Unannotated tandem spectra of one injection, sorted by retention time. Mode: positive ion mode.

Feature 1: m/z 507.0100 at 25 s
peak_list:
- [114.893, 2]
- [136.939, 2]
- [151.121, 2]
- [187.099, 11]
- [189.097, 3]
- [212.868, 1]
- [234.915, 2]
- [285.076, 3]
- [308.853, 1]
- [310.846, 6]
- [395.043, 8]
- [397.039, 12]
- [408.823, 2]
- [507.011, 100]

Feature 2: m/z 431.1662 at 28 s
peak_list:
- [136.940, 27]
- [234.917, 33]
- [332.893, 25]
- [369.000, 1]
- [370.997, 7]
- [431.166, 100]

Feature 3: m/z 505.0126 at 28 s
peak_list:
- [112.897, 1]
- [151.123, 2]
- [172.976, 1]
- [187.099, 12]
- [267.066, 1]
- [285.077, 3]
- [308.850, 1]
- [395.044, 17]
- [444.916, 3]
- [503.398, 1]
- [505.014, 100]

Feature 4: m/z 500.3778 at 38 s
peak_list:
- [59.051, 9]
- [117.091, 12]
- [125.110, 2]
- [175.131, 14]
- [233.173, 7]
- [291.214, 7]
- [349.248, 2]
- [414.214, 2]
- [429.342, 7]
- [447.356, 6]
- [465.351, 9]
- [483.297, 2]
- [483.351, 67]
- [500.375, 100]

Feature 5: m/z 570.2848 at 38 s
peak_list:
- [116.968, 13]
- [134.979, 3]
- [195.036, 100]
- [376.252, 3]
- [570.281, 93]

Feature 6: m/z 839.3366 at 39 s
peak_list:
- [376.252, 3]
- [377.262, 3]
- [425.136, 24]
- [453.165, 100]
- [463.329, 12]
- [464.332, 16]
- [839.324, 8]

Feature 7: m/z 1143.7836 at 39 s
peak_list:
- [376.259, 55]
- [393.286, 100]
- [751.509, 29]
- [768.535, 79]
- [1143.783, 17]

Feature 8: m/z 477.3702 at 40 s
peak_list:
- [100.114, 5]
- [101.120, 5]
- [376.248, 3]
- [376.264, 4]
- [376.286, 1]
- [377.237, 3]
- [377.262, 12]
- [377.277, 6]
- [378.265, 57]
- [428.146, 2]
- [435.161, 1]
- [441.281, 2]
- [460.264, 3]
- [477.368, 100]

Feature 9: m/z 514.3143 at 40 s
peak_list:
- [55.058, 1]
- [83.087, 2]
- [100.113, 17]
- [119.085, 6]
- [135.080, 2]
- [281.146, 1]
- [397.206, 1]
- [414.230, 2]
- [415.209, 12]
- [416.214, 3]
- [452.159, 1]
- [454.171, 1]
- [512.650, 1]
- [514.316, 100]

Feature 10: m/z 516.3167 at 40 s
peak_list:
- [100.113, 7]
- [101.114, 3]
- [119.082, 1]
- [119.101, 1]
- [120.099, 2]
- [135.083, 1]
- [141.097, 2]
- [231.142, 1]
- [298.131, 2]
- [412.969, 4]
- [416.218, 3]
- [417.220, 17]
- [499.203, 4]
- [516.321, 100]

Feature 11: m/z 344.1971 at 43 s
peak_list:
- [59.063, 75]
- [85.031, 4]
- [98.983, 8]
- [153.070, 5]
- [201.052, 22]
- [215.025, 7]
- [233.030, 6]
- [251.052, 6]
- [286.144, 53]
- [309.238, 4]
- [327.015, 6]
- [327.078, 100]
- [327.205, 11]
- [344.197, 85]

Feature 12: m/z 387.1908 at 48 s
peak_list:
- [83.050, 4]
- [105.072, 3]
- [175.015, 38]
- [195.036, 3]
- [227.047, 3]
- [231.079, 5]
- [258.067, 3]
- [275.067, 10]
- [313.118, 13]
- [314.122, 27]
- [327.073, 3]
- [331.132, 88]
- [370.187, 38]
- [387.193, 100]

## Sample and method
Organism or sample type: Homo sapiens
Study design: Plasma from patients with treatment-resistant depression undergoing electroconvulsive therapy was profiled by untargeted LC-MS. Samples were taken before the first ECT treatment and about 3 weeks later, before the tenth treatment, to look for biomarkers of treatment response.
Material: blood plasma
Clinical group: treatment-resistant depression
Method: QTOF positive mode
Time: baseline before first ECT
Treatment: electroconvulsive therapy
Study: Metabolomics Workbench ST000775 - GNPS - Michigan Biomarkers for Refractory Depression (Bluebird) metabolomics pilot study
